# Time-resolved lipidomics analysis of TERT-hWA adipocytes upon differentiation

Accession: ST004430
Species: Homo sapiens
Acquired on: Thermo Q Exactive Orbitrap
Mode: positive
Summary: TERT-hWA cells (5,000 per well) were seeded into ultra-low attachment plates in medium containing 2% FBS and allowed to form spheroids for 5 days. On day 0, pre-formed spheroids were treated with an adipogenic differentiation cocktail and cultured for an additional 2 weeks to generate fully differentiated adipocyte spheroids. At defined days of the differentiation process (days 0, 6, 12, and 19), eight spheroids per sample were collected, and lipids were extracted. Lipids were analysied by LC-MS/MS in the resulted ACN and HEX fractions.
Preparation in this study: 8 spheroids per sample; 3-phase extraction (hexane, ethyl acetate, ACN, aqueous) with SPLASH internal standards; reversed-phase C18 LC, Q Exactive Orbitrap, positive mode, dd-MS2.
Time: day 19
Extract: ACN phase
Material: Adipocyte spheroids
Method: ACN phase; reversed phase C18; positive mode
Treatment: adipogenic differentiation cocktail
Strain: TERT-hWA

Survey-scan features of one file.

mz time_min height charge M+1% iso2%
504.859 6.10 1.4e5 - - -
506.210 6.10 4.1e4 - - -
259.206 6.10 3.7e4 - - -
268.176 6.10 3.5e4 - - -
519.380 6.10 3.2e4 - - -
505.863 6.14 7.5e4 - - -
286.908 6.14 6.2e4 - - -
955.571 6.14 5.4e4 - - -
490.345 6.19 1.2e5 1 36 -
520.364 6.19 6.2e4 - - -
964.787 6.19 3.4e4 - - -
541.451 6.19 3.2e4 - - -
252.181 6.19 2.7e4 - - -
730.246 6.23 1.8e5 1 62 -
539.146 6.23 8.8e4 - - -
522.312 6.23 7.9e4 - - -
540.143 6.23 5.3e4 - - -
482.325 6.23 3.7e4 - - -
536.453 6.23 3.1e4 - - -
606.788 6.23 2.9e4 - - -
536.879 6.23 2.5e4 - - -
962.636 6.28 1.6e5 1 62 -
478.336 6.28 1.2e5 - - -
967.592 6.28 1.2e5 1 63 -
684.563 6.28 8.3e4 - - -
616.816 6.28 6.5e4 - - -
421.322 6.28 6.2e4 - - -
990.668 6.28 5.9e4 1 55 -
708.821 6.28 5.6e4 - - -
766.779 6.28 4.3e4 - - -
307.857 6.28 2.9e4 - - -
430.841 6.32 3.1e4 - - -
576.845 6.32 3.0e4 - - -
322.295 6.32 2.9e4 - - -
344.207 6.32 2.7e4 - - -
831.576 6.37 6.1e4 1 55 -
364.811 6.37 3.4e4 - - -
614.820 6.41 1.0e5 - - -
640.537 6.41 7.2e4 - - -
748.549 6.41 5.2e4 - - -
323.147 6.41 3.1e4 - - -
434.385 6.41 2.7e4 - - -
546.832 6.46 1.2e5 - - -
496.827 6.46 3.7e4 - - -
436.871 6.50 1.8e5 - - -
531.312 6.50 1.6e5 - - -
572.847 6.50 9.2e4 - - -
537.395 6.50 7.3e4 - - -
538.801 6.50 3.9e4 - - -
557.446 6.50 3.4e4 - - -
350.822 6.50 3.4e4 - - -
596.510 6.55 8.0e4 - - -
443.304 6.55 5.9e4 - - -
564.815 6.55 3.4e4 - - -
489.877 6.55 2.9e4 - - -
283.973 6.55 2.7e4 - - -
442.332 6.63 1.8e5 1 39 -
470.364 6.63 1.3e5 1 33 -
425.306 6.63 1.3e5 1 27 -
369.888 6.63 7.2e4 - - -
323.191 6.63 3.0e4 - - -
582.863 6.63 2.6e4 - - -
552.484 6.68 6.9e4 - - -
392.266 6.68 3.0e4 - - -
325.200 6.68 2.9e4 - - -
630.805 6.72 6.8e4 - - -
674.775 6.72 3.6e4 - - -
399.348 6.72 3.2e4 - - -
506.421 6.77 2.9e4 - - -
453.862 6.81 2.9e4 - - -
252.182 6.81 2.8e4 - - -
508.458 6.86 7.0e4 - - -
776.581 6.86 5.8e4 - - -
385.154 6.86 3.1e4 - - -
886.770 6.86 3.1e4 - - -
824.530 6.90 1.8e5 - - -
326.342 6.90 1.0e5 - - -
269.075 6.90 5.1e4 - - -
258.170 6.90 4.1e4 - - -
480.397 6.94 3.6e4 - - -
316.176 6.94 3.4e4 - - -
272.945 6.94 3.1e4 - - -
385.873 6.94 3.0e4 - - -
471.288 6.99 1.3e5 1 37 -
477.355 6.99 7.9e4 - - -
618.453 6.99 5.7e4 - - -
326.254 6.99 3.4e4 - - -
488.395 7.03 1.6e5 1 34 24
493.351 7.03 1.2e5 1 38 -
464.432 7.03 8.3e4 - - -
332.244 7.03 3.1e4 - - -
580.229 7.08 1.5e5 - - -
290.196 7.08 7.7e4 - - -
509.326 7.08 5.9e4 - - -
552.789 7.08 4.1e4 - - -
408.260 7.08 3.8e4 - - -
308.207 7.08 3.6e4 - - -
320.244 7.08 3.2e4 - - -
339.142 7.08 3.0e4 - - -
350.218 7.12 5.4e4 - - -
